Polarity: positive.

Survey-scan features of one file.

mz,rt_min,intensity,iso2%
565.551,17.51,4.8e1,-
640.583,17.51,4.7e1,-
617.574,17.51,4.3e1,-
415.306,17.51,2.3e1,-
518.479,17.51,2.1e1,-
528.554,17.51,2.1e1,-
555.452,17.51,1.3e1,-
672.649,17.52,5.1e1,-
645.604,17.52,4.9e1,-
595.593,17.52,4.8e1,-
659.612,17.52,4.5e1,-
656.594,17.52,4.1e1,-
522.497,17.52,3.6e1,-
443.336,17.52,2.8e1,-
762.772,17.52,1.6e1,-
770.668,17.52,1.5e1,-
750.725,17.52,1.2e1,-
567.563,17.53,4.2e1,-
706.724,17.53,3.5e1,-
537.513,17.53,3.5e1,-
643.599,17.53,3.2e1,-
429.332,17.53,2.8e1,-
543.580,17.53,1.3e1,-
588.552,17.54,4.7e1,-
553.547,17.54,4.2e1,-
549.518,17.54,3.6e1,-
413.277,17.54,3.3e1,-
508.480,17.54,3.3e1,-
513.417,17.54,2.5e1,-
528.432,17.54,2.5e1,-
765.553,17.54,2.4e1,-
686.654,17.55,4.6e1,-
534.499,17.55,3.9e1,-
670.620,17.55,3.7e1,-
573.513,17.55,3.2e1,-
517.443,17.55,1.9e1,-
391.295,17.55,1.4e1,-
579.564,17.56,4.7e1,-
584.615,17.56,2.8e1,-
507.469,17.56,2.0e1,-
479.444,17.56,1.4e1,-
642.588,17.56,4.0e1,-
539.531,17.56,3.4e1,-
399.322,17.56,2.1e1,-
538.528,17.57,5.0e1,-
671.618,17.57,3.7e1,-
489.342,17.57,2.5e1,-
100.114,17.57,2.5e1,-
514.530,17.57,1.1e1,-
647.621,17.58,4.9e1,-
357.270,17.58,4.9e1,-
102.129,17.58,3.6e1,-
685.450,17.58,2.9e1,-
273.174,17.58,2.7e1,-
570.492,17.58,2.6e1,-
574.534,17.59,4.4e1,-
313.244,17.59,3.1e1,-
719.555,17.59,3.1e1,-
653.686,17.59,2.9e1,-
505.450,17.59,1.6e1,-
588.544,17.60,4.8e1,-
145.989,17.60,4.5e1,-
661.626,17.60,3.4e1,-
573.507,17.60,3.2e1,-
708.501,17.60,1.7e1,-
583.492,17.60,1.7e1,-
401.296,17.61,4.1e1,-
445.321,17.61,3.3e1,-
570.600,17.61,2.6e1,-
327.262,17.61,1.4e1,-
475.410,17.61,1.0e1,-
562.538,17.61,4.8e1,-
698.635,17.61,3.6e1,-
738.692,17.61,3.0e1,-
561.509,17.61,3.0e1,-
459.331,17.61,1.9e1,-
261.134,17.61,1.6e1,-
197.981,17.61,1.2e1,-
430.924,17.62,4.3e1,-
563.532,17.62,3.7e1,-
217.107,17.62,3.0e1,-
557.474,17.62,2.9e1,-
443.337,17.62,2.7e1,-
726.698,17.62,2.4e1,-
556.584,17.62,2.2e1,-
371.280,17.62,2.1e1,-
473.355,17.62,1.8e1,-
534.507,17.63,3.6e1,-
714.670,17.63,3.5e1,-
498.909,17.63,2.1e1,-
515.415,17.63,2.0e1,-
441.307,17.63,1.6e1,-
615.550,17.64,4.6e1,-
677.667,17.64,3.8e1,-
718.714,17.64,3.7e1,-
520.483,17.64,3.1e1,-
558.512,17.64,2.4e1,-
597.509,17.64,2.4e1,-
500.515,17.64,1.7e1,-
730.688,17.65,3.7e1,-
129.992,17.65,3.4e1,-
626.668,17.65,2.5e1,-
712.649,17.65,2.4e1,-
577.553,17.66,5.1e1,-
598.546,17.66,3.7e1,-
751.532,17.66,3.4e1,-
625.652,17.66,3.2e1,-
339.349,17.66,1.4e1,-
513.405,17.66,1.3e1,-
649.641,17.67,4.8e1,-
706.711,17.67,4.1e1,-
561.519,17.67,3.1e1,-
728.680,17.67,3.0e1,-
535.495,17.67,2.9e1,-
694.509,17.67,2.4e1,-
487.377,17.67,2.3e1,-
242.931,17.67,1.6e1,-
574.534,17.67,4.6e1,-
551.532,17.67,3.8e1,-
707.500,17.67,2.2e1,-
734.755,17.68,2.6e1,-
313.238,17.68,2.5e1,-
521.488,17.68,2.1e1,-
625.538,17.68,1.9e1,-
366.327,17.68,1.6e1,-
394.349,17.68,1.6e1,-
661.501,17.68,1.5e1,-
657.601,17.69,4.3e1,-
641.570,17.69,4.1e1,-
508.493,17.69,3.7e1,-
598.642,17.69,2.9e1,-
717.717,17.69,2.9e1,-
533.474,17.69,2.6e1,-
480.450,17.69,2.2e1,-
500.416,17.69,1.1e1,-
615.557,17.70,5.0e1,-
631.588,17.70,4.8e1,-
645.617,17.70,4.7e1,-
651.657,17.70,4.2e1,-
522.505,17.70,3.7e1,-
681.640,17.70,3.5e1,-
504.452,17.70,2.1e1,-
553.555,17.71,4.6e1,-
686.666,17.71,4.3e1,-
663.462,17.71,3.5e1,-
520.493,17.71,3.2e1,-
413.270,17.71,2.6e1,-
528.556,17.71,2.4e1,-
491.441,17.71,2.0e1,-
408.366,17.71,1.4e1,-
642.597,17.72,4.7e1,-
600.545,17.72,4.2e1,-
683.647,17.72,3.1e1,-
542.581,17.72,2.4e1,-
529.445,17.72,2.4e1,-
509.496,17.72,2.3e1,-
484.394,17.72,2.0e1,-
483.464,17.72,2.0e1,-
500.527,17.72,1.8e1,-
492.462,17.72,1.7e1,-
430.919,17.72,1.7e1,-
710.499,17.72,1.4e1,-
573.512,17.72,4.2e1,-
217.111,17.72,3.6e1,-
534.498,17.72,3.5e1,-
699.641,17.72,3.5e1,-
586.537,17.72,3.1e1,-
506.477,17.72,3.0e1,-
639.561,17.72,2.8e1,-
413.291,17.72,2.6e1,-
518.471,17.72,2.5e1,-
527.435,17.72,2.3e1,-
492.452,17.72,2.1e1,-
541.451,17.72,1.7e1,-
261.138,17.72,1.5e1,-
693.512,17.72,1.2e1,-
526.541,17.73,4.4e1,-
694.706,17.73,4.3e1,-
704.695,17.73,4.3e1,-
357.267,17.73,3.2e1,-
523.499,17.73,3.2e1,-
519.475,17.73,3.0e1,-
124.089,17.73,1.4e1,-
614.561,17.74,5.1e1,-
575.532,17.74,4.5e1,-
645.608,17.74,4.2e1,-
657.617,17.74,4.1e1,-
716.704,17.74,3.4e1,-
498.508,17.74,2.7e1,-
726.683,17.74,2.5e1,-
514.535,17.74,1.9e1,-
565.552,17.75,4.6e1,-
613.548,17.75,3.9e1,-
673.638,17.75,3.5e1,-
558.507,17.75,3.4e1,-
742.717,17.75,3.0e1,-
685.444,17.75,2.6e1,-
719.559,17.75,2.4e1,-
543.466,17.75,2.2e1,-
551.537,17.76,5.0e1,-
637.644,17.76,4.6e1,-
534.510,17.76,4.2e1,-
547.494,17.76,3.7e1,-
609.459,17.76,2.6e1,-
763.544,17.76,2.6e1,-
406.333,17.76,2.6e1,-
544.489,17.76,2.5e1,-
493.452,17.76,2.1e1,-
504.461,17.76,1.7e1,-
549.515,17.77,4.6e1,-
524.521,17.77,4.5e1,-
527.853,17.77,3.7e1,-
525.524,17.77,3.3e1,-
523.506,17.77,3.1e1,-
521.480,17.77,2.9e1,-
505.457,17.77,2.5e1,-
586.525,17.78,4.1e1,-
675.670,17.78,3.2e1,-
718.725,17.78,3.1e1,-
584.620,17.78,3.1e1,-
722.682,17.78,3.0e1,-
569.589,17.78,2.4e1,-
497.488,17.78,2.1e1,-
684.632,17.78,3.9e1,-
702.697,17.78,3.5e1,-
531.477,17.78,2.7e1,-
503.429,17.78,2.3e1,-
158.973,17.78,1.9e1,-
706.701,17.79,4.0e1,-
509.486,17.79,2.5e1,-
107.963,17.82,4.4e1,-
139.928,17.83,4.4e1,-
195.999,17.83,2.4e1,-
158.010,17.83,4.6e1,-
458.740,17.83,3.2e1,-
240.894,17.84,3.1e1,-
556.685,17.84,1.1e1,-
126.965,17.85,3.3e1,-
163.998,17.85,2.1e1,-
130.014,17.85,1.9e1,-
255.917,17.85,1.8e1,-
142.969,17.86,3.2e1,-
546.651,17.86,2.0e1,-
217.863,17.87,2.1e1,-
425.771,17.88,3.9e1,-
396.742,17.88,3.6e1,-
153.988,17.88,3.3e1,-
166.984,17.88,1.7e1,-
174.959,17.89,4.7e1,-
429.741,17.89,2.3e1,-
214.904,17.89,2.0e1,-
212.890,17.89,1.8e1,-
133.933,17.89,3.1e1,-
111.525,17.90,1.6e1,-
125.966,17.91,2.0e1,-
420.790,17.92,4.1e1,-
137.968,17.92,2.1e1,-
187.961,17.93,1.7e1,-
204.977,17.93,1.2e1,-
167.991,17.93,1.1e1,-
304.894,17.94,4.5e1,-
117.938,17.94,2.7e1,-
301.900,17.94,2.1e1,-
176.977,17.94,2.0e1,-
525.708,17.94,1.5e1,-
109.024,17.94,1.2e1,-
467.799,17.94,1.0e1,-
246.946,17.94,9.1e0,-
299.905,17.94,4.1e1,-
110.522,17.94,4.1e1,-
494.818,17.94,3.2e1,-
300.908,17.94,2.9e1,-
199.992,17.94,2.6e1,-
155.991,17.94,2.3e1,-
276.899,17.95,2.4e1,-
126.962,17.95,2.2e1,-
230.882,17.95,1.7e1,-
102.019,17.95,1.4e1,-
103.961,17.95,1.0e1,-
145.940,17.96,4.1e1,-
127.968,17.96,1.9e1,-
109.022,17.96,1.9e1,-
512.825,17.97,3.3e1,-
138.992,17.97,1.8e1,-
165.985,17.97,1.6e1,-
117.966,17.97,9.2e0,-
131.935,17.98,2.3e1,-
404.810,17.98,1.3e1,-
125.474,17.98,1.3e1,-
136.465,17.98,1.2e1,-
127.458,17.99,1.9e1,-
176.975,17.99,1.5e1,-
286.896,17.99,1.4e1,-
167.989,17.99,1.3e1,-
260.881,18.00,3.4e1,-
276.905,18.00,2.7e1,-
406.798,18.00,2.3e1,-
361.800,18.00,1.7e1,-
144.986,18.01,3.3e1,-
299.914,18.01,3.0e1,-
271.894,18.01,1.4e1,-
156.975,18.02,4.1e1,-
140.965,18.02,3.1e1,-
247.948,18.02,1.0e1,-
217.866,18.03,1.8e1,-
145.938,18.04,3.9e1,-
494.816,18.04,2.0e1,-
245.872,18.04,1.0e1,-
304.898,18.05,3.5e1,-
102.016,18.05,2.0e1,-
238.372,18.05,1.5e1,-
146.978,18.05,1.4e1,-
291.870,18.05,1.3e1,-
185.925,18.05,1.3e1,-
148.970,18.05,1.0e1,-
263.876,18.05,4.5e1,-
256.891,18.05,3.3e1,-
247.873,18.05,2.2e1,-
361.805,18.05,2.2e1,-
242.889,18.05,1.1e1,-
115.970,18.06,4.2e1,-
244.875,18.06,2.4e1,-
127.970,18.06,1.0e1,-
259.894,18.07,4.5e1,-
185.918,18.07,1.5e1,-
155.976,18.07,1.4e1,-
239.901,18.07,1.0e1,-
117.942,18.09,2.6e1,-
597.652,18.09,1.6e1,-
217.869,18.09,1.5e1,-
303.893,18.10,3.6e1,-
409.795,18.10,1.8e1,-
183.996,18.10,1.5e1,-
117.937,18.10,2.1e1,-
552.660,18.10,1.1e1,-
260.884,18.11,2.1e1,-
140.963,18.11,2.1e1,-
217.860,18.11,1.8e1,-
131.938,18.11,1.3e1,-
218.874,18.11,1.2e1,-
184.992,18.12,2.3e1,-
509.723,18.12,2.2e1,-
305.911,18.12,1.8e1,-
180.998,18.12,9.1e0,-
244.874,18.13,3.3e1,-
478.720,18.13,1.3e1,-
147.974,18.14,3.0e1,-
156.970,18.14,1.9e1,-
597.647,18.15,1.2e1,-
147.970,18.16,2.1e1,-
406.789,18.16,1.4e1,-
129.963,18.16,9.1e0,-
259.896,18.16,4.0e1,-
145.935,18.17,2.9e1,-
247.876,18.17,1.8e1,-
110.523,18.17,1.3e1,-
263.871,18.18,4.1e1,-
176.974,18.18,9.1e0,-
235.878,18.19,1.5e1,-
100.512,18.20,1.5e1,-
300.909,18.20,1.0e1,-
276.905,18.21,2.6e1,-
172.001,18.21,2.2e1,-
238.373,18.21,1.0e1,-
112.020,18.21,1.3e1,-
102.012,18.21,9.4e0,-
318.802,18.22,2.1e1,-
126.972,18.24,1.2e1,-
217.868,18.25,1.2e1,-
304.895,18.27,1.7e1,-
218.875,18.27,1.2e1,-
263.874,18.27,3.2e1,-
158.009,18.27,1.8e1,-
140.962,18.28,1.8e1,-
408.791,18.29,3.7e1,-
108.966,18.29,9.1e0,-
156.971,18.31,2.1e1,-
276.896,18.32,1.3e1,-
137.965,18.32,1.2e1,-
414.767,18.32,1.0e1,-
143.966,18.32,4.6e1,-
145.964,18.32,1.4e1,-
126.973,18.32,1.4e1,-
156.975,18.32,1.2e1,-
108.963,18.33,9.1e0,-
363.803,18.36,2.1e1,-
146.940,18.37,1.4e1,-
159.971,18.38,4.9e1,-
107.954,18.38,1.0e1,-
100.510,18.38,9.1e0,-
287.892,18.38,2.2e1,-
140.958,18.38,1.7e1,-
262.866,18.38,1.6e1,-
140.999,18.39,1.3e1,-
363.795,18.40,1.7e1,-
115.970,18.41,2.2e1,-
112.958,18.41,1.7e1,-
100.934,18.42,1.2e1,-
154.989,18.43,2.5e1,-
110.017,18.44,9.7e0,-
